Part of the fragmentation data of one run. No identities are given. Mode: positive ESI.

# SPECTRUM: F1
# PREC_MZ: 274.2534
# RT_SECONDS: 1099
No.  m/z  интенсивность (%)
1  256.262  100
2  102.092  47
3  106.087  32
4  230.244  27
5  153.111  17
6  111.040  16
7  257.268  15
8  180.104  14
9  255.135  13
10  152.007  13
11  107.091  12
12  223.154  12
13  212.234  11
14  135.073  10
15  175.073  10
16  255.919  10

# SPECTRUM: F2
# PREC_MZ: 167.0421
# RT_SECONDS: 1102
No.  m/z  интенсивность (%)
1  151.023  100
2  133.011  86
3  124.089  27
4  149.034  22
5  121.077  22
6  115.003  21
7  108.053  21
8  114.953  20
9  134.016  18
10  106.077  17
11  131.932  16
12  153.015  15

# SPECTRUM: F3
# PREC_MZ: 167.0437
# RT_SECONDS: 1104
No.  m/z  интенсивность (%)
1  151.022  100
2  133.015  40
3  152.023  16
4  115.006  11
5  107.049  11
6  149.086  10
7  123.091  9
8  126.081  9

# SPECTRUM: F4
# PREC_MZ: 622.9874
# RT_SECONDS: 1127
No.  m/z  интенсивность (%)
1  540.006  100
2  477.989  51
3  558.019  34
4  393.969  24
5  455.986  24
6  475.994  20
7  415.972  15
8  413.975  14
9  541.009  14
10  331.954  14
11  457.982  10
12  351.958  10
13  329.956  7
14  291.936  7
15  373.964  7
16  125.990  7
17  333.950  6
18  289.941  6
19  311.947  6
20  269.938  5
21  559.021  5
22  602.025  5
23  395.964  5
24  287.946  5
25  349.966  5
26  245.936  4
27  204.971  4
28  354.939  4

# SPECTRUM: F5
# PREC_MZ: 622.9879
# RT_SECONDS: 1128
No.  m/z  интенсивность (%)
1  540.005  100
2  477.989  43
3  558.015  34
4  393.971  31
5  475.993  21
6  455.988  21
7  415.970  16
8  413.975  16
9  541.005  15
10  331.952  15
11  351.959  14
12  478.987  8
13  333.953  7
14  457.982  6
15  395.965  6
16  289.944  6
17  287.948  6
18  373.962  5
19  329.961  5
20  269.941  5
21  559.023  5
22  290.926  5
23  353.953  4
24  349.962  4
25  309.951  4

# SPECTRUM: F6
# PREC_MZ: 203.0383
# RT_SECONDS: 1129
No.  m/z  интенсивность (%)
1  185.041  100
2  186.047  67
3  187.057  13
4  184.039  11
5  106.066  8
6  109.067  8
7  97.006  7
8  187.034  6
9  156.966  6
10  173.094  5
11  175.080  5

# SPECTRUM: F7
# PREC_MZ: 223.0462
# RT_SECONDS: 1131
No.  m/z  интенсивность (%)
1  209.014  100
2  207.030  50
3  190.999  30
4  208.028  24
5  198.981  20
6  122.075  20
7  96.082  19
8  137.064  19
9  198.934  18
10  162.971  17
11  209.105  17
12  211.003  17
13  165.023  17
14  165.078  16
15  182.120  15
16  137.099  15

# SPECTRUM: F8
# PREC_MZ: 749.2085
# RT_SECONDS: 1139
No.  m/z  интенсивность (%)
1  659.278  100
2  703.265  56
3  251.042  54
4  393.237  52
5  140.077  48
6  660.287  45
7  225.079  42
8  416.227  42
9  725.854  41
10  357.156  40
11  614.269  39
12  311.139  38
13  445.337  37
14  659.202  37
15  141.910  36
16  448.209  36
17  235.137  36
18  121.063  35
19  342.230  35
20  427.002  35
21  729.147  35
22  182.091  34
23  237.111  34
24  421.253  34
25  529.409  34
26  133.973  33
27  354.164  32
28  198.971  32

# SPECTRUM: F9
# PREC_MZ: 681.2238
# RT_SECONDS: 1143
No.  m/z  интенсивность (%)
1  591.284  100
2  635.267  42
3  357.155  37
4  285.180  31
5  636.265  31
6  383.203  29
7  255.135  28
8  608.402  27
9  477.396  26
10  282.114  25
11  355.072  25
12  592.299  25
13  664.493  25
14  321.238  24
15  118.090  24
16  211.130  23
17  312.082  23
18  239.122  23
19  177.983  22
20  337.234  22
21  552.327  22
22  269.150  22
23  378.111  22
24  615.330  21
25  351.202  21
26  119.005  21
27  273.168  21
28  281.096  20

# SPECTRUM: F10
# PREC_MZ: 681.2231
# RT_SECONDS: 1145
No.  m/z  интенсивность (%)
1  591.276  100
2  545.278  47
3  351.141  23
4  664.463  21
5  635.270  19
6  636.269  19
7  173.079  15
8  101.049  15
9  311.198  15
10  300.109  15
11  290.110  14
12  173.130  13
13  637.285  13
14  269.958  12
15  287.153  12
16  396.103  12
17  281.133  12
18  211.087  11
19  590.171  11
20  141.094  11
21  307.017  11
22  163.146  11
23  223.088  11
24  337.235  11
25  331.145  11
26  289.141  10
27  377.172  10
28  521.480  10

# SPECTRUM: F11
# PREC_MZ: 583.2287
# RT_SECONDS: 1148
No.  m/z  интенсивность (%)
1  558.015  100
2  170.119  63
3  102.097  56
4  193.084  51
5  558.053  50
6  95.086  50
7  123.042  48
8  271.108  48
9  147.040  46
10  255.127  45
11  177.090  44
12  263.129  43
13  282.276  42
14  280.263  39
15  254.179  39
16  165.049  38
17  275.235  37
18  485.251  37
19  356.134  36
20  369.253  36
21  221.110  35
22  251.119  35
23  396.198  34
24  581.365  34
25  137.094  33
26  307.151  33
27  287.124  33
28  352.172  33

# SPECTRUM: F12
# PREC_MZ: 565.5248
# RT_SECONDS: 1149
No.  m/z  интенсивность (%)
1  310.308  100
2  282.278  81
3  311.320  44
4  309.323  25
5  327.335  24
6  299.302  20
7  281.293  19
8  283.276  16
9  131.108  10
10  300.310  8
11  288.153  8
12  279.127  8
13  296.127  7
14  269.166  7
15  191.066  7
16  188.066  7
17  207.105  6
18  137.036  5
19  297.295  5
20  248.172  5
21  203.065  5
22  282.246  5
23  309.011  5
24  478.202  5
25  520.267  5
26  354.139  5
27  391.235  5
28  257.149  5

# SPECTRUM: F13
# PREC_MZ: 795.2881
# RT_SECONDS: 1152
No.  m/z  интенсивность (%)
1  479.250  100
2  705.347  98
3  137.057  80
4  749.329  78
5  293.175  71
6  340.338  71
7  125.068  70
8  210.188  69
9  750.344  69
10  233.179  67
11  426.223  66
12  592.945  65
13  97.062  65
14  224.099  64
15  381.150  64
16  225.142  63
17  509.193  61
18  706.358  61
19  760.586  61
20  429.025  60
21  279.120  59
22  335.219  58
23  429.287  58
24  156.039  58
25  161.131  57
26  193.102  57
27  292.982  57
28  120.086  56

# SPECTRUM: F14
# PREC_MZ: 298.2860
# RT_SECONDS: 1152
No.  m/z  интенсивность (%)
1  283.027  100
2  283.048  95
3  112.075  81
4  226.112  81
5  282.276  81
6  95.089  76
7  181.120  73
8  265.144  72
9  281.043  72
10  146.104  68
11  167.067  68
12  245.061  66
13  123.117  64
14  243.208  64
15  159.117  64
16  237.013  62
17  256.185  61
18  215.176  57
19  107.081  56
20  207.152  54

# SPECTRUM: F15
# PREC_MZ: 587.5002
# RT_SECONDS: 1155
No.  m/z  интенсивность (%)
1  180.075  100
2  558.021  94
3  263.059  88
4  337.231  74
5  513.347  65
6  524.490  62
7  293.134  61
8  486.458  61
9  251.036  61
10  121.061  59
11  223.092  55
12  371.230  55
13  235.207  55
14  314.181  55
15  465.370  54
16  533.337  53
17  298.206  51
18  530.311  51
19  587.497  50
20  137.057  49
21  516.347  49
22  411.968  48
23  441.259  47
24  554.395  47
25  585.609  45
26  526.212  45
27  135.077  44
28  271.949  44

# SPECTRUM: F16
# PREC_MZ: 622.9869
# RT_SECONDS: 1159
No.  m/z  интенсивность (%)
1  540.006  100
2  477.991  34
3  558.019  33
4  393.970  28
5  475.990  22
6  413.977  19
7  541.004  17
8  455.986  17
9  415.972  14
10  331.952  14
11  289.944  12
12  351.957  9
13  287.946  7
14  204.975  7
15  478.989  6
16  125.995  6
17  274.932  5
18  559.024  5
19  168.003  5
20  333.948  4
21  353.956  4
22  395.973  4
23  373.966  4
24  560.024  4
25  292.925  4

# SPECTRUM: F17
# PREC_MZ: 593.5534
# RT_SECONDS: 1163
No.  m/z  интенсивность (%)
1  310.310  100
2  309.327  37
3  327.339  31
4  311.312  23
5  219.168  7
6  119.122  7
7  151.073  7
8  355.321  7
9  137.057  7
10  99.044  6
11  518.277  6
12  123.043  6
13  237.110  6
14  545.275  6
15  591.481  6
16  591.403  5
17  275.153  5
18  305.207  5
19  281.142  5
20  193.082  5
21  293.124  5
22  309.373  5
23  461.218  5
24  259.020  5
25  517.279  5
26  131.063  5
27  107.983  5
28  205.111  5

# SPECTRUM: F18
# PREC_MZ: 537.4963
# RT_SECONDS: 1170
No.  m/z  интенсивность (%)
1  282.280  100
2  281.295  26
3  299.303  19
4  283.280  13
5  300.314  12
6  485.329  8
7  121.104  7
8  337.228  6
9  381.283  6
10  211.112  6
11  535.294  5
12  233.121  5
13  283.020  5
14  362.138  5
15  425.303  5
16  409.208  4
17  267.049  4
18  143.066  4
19  329.162  4
20  113.060  4
21  306.913  4
22  189.022  4
23  328.334  4
24  345.244  4
25  165.002  4
26  351.101  4
27  234.117  3
28  339.120  3

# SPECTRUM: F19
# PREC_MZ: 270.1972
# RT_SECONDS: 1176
No.  m/z  интенсивность (%)
1  225.160  100
2  168.100  43
3  207.150  34
4  140.106  22
5  226.146  15
6  167.116  11
7  126.092  9
8  224.131  8
9  141.114  8
10  113.076  8
11  191.114  8
12  151.111  7
13  169.083  7
14  138.092  6
15  122.099  6
16  150.072  6
17  226.101  6
18  132.988  5
19  112.041  5
20  123.110  5
21  107.085  5
22  149.097  5
23  252.127  5
24  184.110  5
25  228.160  5
26  179.114  5
27  118.985  5
28  136.071  5

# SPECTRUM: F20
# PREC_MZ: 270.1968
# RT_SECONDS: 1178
No.  m/z  интенсивность (%)
1  225.159  100
2  168.099  62
3  226.143  37
4  167.120  21
5  207.150  21
6  140.107  19
7  98.061  15
8  148.087  8
9  226.113  7
10  126.097  7
11  268.163  7
12  224.121  6
13  179.125  6
14  196.131  6
15  198.111  6
16  167.065  6
17  227.110  5
18  190.115  5
19  169.081  5
20  208.143  5
21  230.134  5
22  112.076  5
23  141.093  4
24  233.152  4
25  163.071  4
26  202.144  4
27  111.040  4
28  208.218  4

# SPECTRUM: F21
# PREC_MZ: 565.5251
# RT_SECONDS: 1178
No.  m/z  интенсивность (%)
1  282.278  100
2  310.310  69
3  299.307  29
4  311.313  27
5  281.293  20
6  229.046  14
7  309.328  12
8  327.337  11
9  283.283  10
10  563.363  6
11  563.332  5
12  335.156  4
13  361.330  4
14  265.101  4
15  237.222  3
16  547.569  3
17  244.166  3
18  371.374  3
19  301.039  3
20  279.161  3
21  173.079  3
22  225.104  3
23  229.115  3
24  360.321  3
25  183.099  3
26  447.289  3
27  562.871  3
28  198.868  3

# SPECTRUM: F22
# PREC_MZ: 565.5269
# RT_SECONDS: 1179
No.  m/z  интенсивность (%)
1  310.309  100
2  282.279  81
3  311.316  22
4  229.048  19
5  309.328  16
6  283.281  16
7  299.301  11
8  360.326  8
9  281.293  8
10  327.342  6
11  300.313  5
12  312.312  5
13  328.341  5
14  309.294  4
15  477.208  4
16  265.105  4
17  471.263  4
18  193.089  4
19  355.179  3
20  526.043  3
21  563.284  3
22  317.136  3
23  200.100  3
24  367.142  3
25  362.174  3
26  124.050  3
27  125.096  3
28  191.064  3

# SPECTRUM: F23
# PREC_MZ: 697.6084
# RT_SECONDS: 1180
No.  m/z  интенсивность (%)
1  360.322  100
2  361.324  38
3  362.331  14
4  149.111  9
5  392.323  7
6  220.102  7
7  355.194  7
8  307.121  7
9  247.169  6
10  182.078  6
11  323.246  6
12  357.147  6
13  585.138  6
14  181.143  6
15  215.029  6
16  385.183  6
17  341.276  6
18  375.163  6
19  639.450  6
20  99.039  6
21  487.337  5
22  520.371  5
23  263.123  5
24  288.123  5
25  359.208  5
26  211.096  5
27  325.165  5
28  644.535  5

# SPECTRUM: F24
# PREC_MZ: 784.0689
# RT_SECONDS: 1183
No.  m/z  интенсивность (%)
1  286.159  100
2  167.057  96
3  195.098  75
4  205.095  67
5  725.644  67
6  305.239  62
7  109.098  60
8  272.163  58
9  275.113  57
10  283.112  56
11  171.069  56
12  198.112  55
13  141.050  53
14  577.005  51
15  333.206  49
16  669.532  49
17  147.000  48
18  124.044  46
19  144.039  46
20  491.246  46
21  251.200  45
22  353.190  45
23  124.084  44
24  193.081  44
25  573.577  43
26  126.057  43
27  725.533  42
28  139.074  42

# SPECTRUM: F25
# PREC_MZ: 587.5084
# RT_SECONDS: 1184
No.  m/z  интенсивность (%)
1  558.031  100
2  585.478  88
3  584.284  85
4  105.097  78
5  167.140  66
6  203.136  66
7  544.326  66
8  585.334  64
9  321.233  62
10  539.283  60
11  399.290  57
12  310.303  55
13  409.220  55
14  180.105  55
15  189.058  55
16  275.064  54
17  217.004  53
18  234.050  53
19  399.220  53
20  331.190  52
21  285.151  52
22  251.037  51
23  187.074  50
24  343.205  50
25  149.129  50
26  253.154  50
27  381.284  49
28  159.116  48

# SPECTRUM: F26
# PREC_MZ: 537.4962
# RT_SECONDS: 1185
No.  m/z  интенсивность (%)
1  282.279  100
2  283.281  25
3  283.030  13
4  281.294  12
5  299.307  12
6  285.042  9
7  284.285  6
8  217.045  6
9  535.314  6
10  311.309  5
11  173.074  5
12  99.047  5
13  461.261  5
14  300.306  5
15  284.043  4
16  244.062  4
17  112.088  4
18  165.055  4
19  109.122  4
20  305.246  4
21  179.067  4
22  491.366  4
23  286.044  3
24  217.086  3
25  485.310  3
26  237.117  3
27  283.097  3
28  215.004  3

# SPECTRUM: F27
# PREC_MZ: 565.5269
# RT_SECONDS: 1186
No.  m/z  интенсивность (%)
1  282.279  100
2  310.308  96
3  309.324  26
4  283.282  25
5  327.339  22
6  311.309  21
7  281.295  18
8  299.307  15
9  312.314  4
10  295.108  3
11  97.097  3
12  328.331  3
13  151.037  3
14  205.150  3
15  252.127  3
16  418.208  3
17  123.040  3
18  237.079  3
19  233.229  3
20  319.149  3
21  240.224  3
22  432.213  3
23  173.092  3
24  285.342  3
25  300.304  3
26  156.033  2
27  156.984  2
28  287.092  2

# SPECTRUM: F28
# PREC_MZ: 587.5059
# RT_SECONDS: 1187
No.  m/z  интенсивность (%)
1  585.261  100
2  308.298  99
3  322.305  95
4  455.993  86
5  279.122  78
6  97.066  77
7  217.101  70
8  503.052  70
9  585.444  69
10  223.149  66
11  570.511  64
12  123.119  62
13  312.971  62
14  411.186  62
15  549.401  62
16  173.083  61
17  123.040  60
18  375.280  60
19  585.400  59
20  461.121  58
21  264.049  58
22  585.530  58
23  319.236  57
24  550.239  55
25  208.091  54
26  218.124  54
27  236.099  54
28  307.212  54

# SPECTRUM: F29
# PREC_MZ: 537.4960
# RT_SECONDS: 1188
No.  m/z  интенсивность (%)
1  282.277  100
2  281.292  18
3  299.304  16
4  283.278  14
5  254.247  11
6  310.309  9
7  300.302  8
8  267.039  5
9  273.142  4
10  343.210  4
11  305.244  4
12  126.094  4
13  284.285  4
14  122.037  3
15  337.191  3
16  361.225  3
17  411.165  3
18  326.278  3
19  309.057  3
20  209.067  3
21  215.135  3
22  289.149  3
23  407.241  3
24  282.076  3
25  163.111  3
26  256.251  3
27  226.108  3
28  311.310  3

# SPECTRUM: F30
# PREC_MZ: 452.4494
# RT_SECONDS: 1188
No.  m/z  интенсивность (%)
1  200.197  100
2  135.080  41
3  123.080  39
4  237.157  36
5  270.276  35
6  125.037  32
7  256.262  31
8  271.078  28
9  151.148  28
10  194.987  27
11  421.157  27
12  265.112  26
13  228.226  25
14  353.132  25
15  164.081  25
16  250.109  25
17  251.127  25
18  392.240  25
19  349.196  24
20  383.197  24
21  389.707  24
22  399.245  24
23  449.270  24
24  286.900  23
25  167.062  23
26  450.405  23
27  227.111  22
28  184.034  22

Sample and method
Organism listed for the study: Colostethus panamansis
MS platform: maXis
Study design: Bacterial isolates cultured from the skin of Panamanian rocket frogs were extracted and profiled by LC-MS/MS to map metabolites onto a 3D frog model. Isolates come from dorsal and ventral body regions of four frogs. Controls include an R2A medium blank and pure compounds.
Setting: dorsal skin
Extract: ethyl acetate
Medium: R2A broth
Study: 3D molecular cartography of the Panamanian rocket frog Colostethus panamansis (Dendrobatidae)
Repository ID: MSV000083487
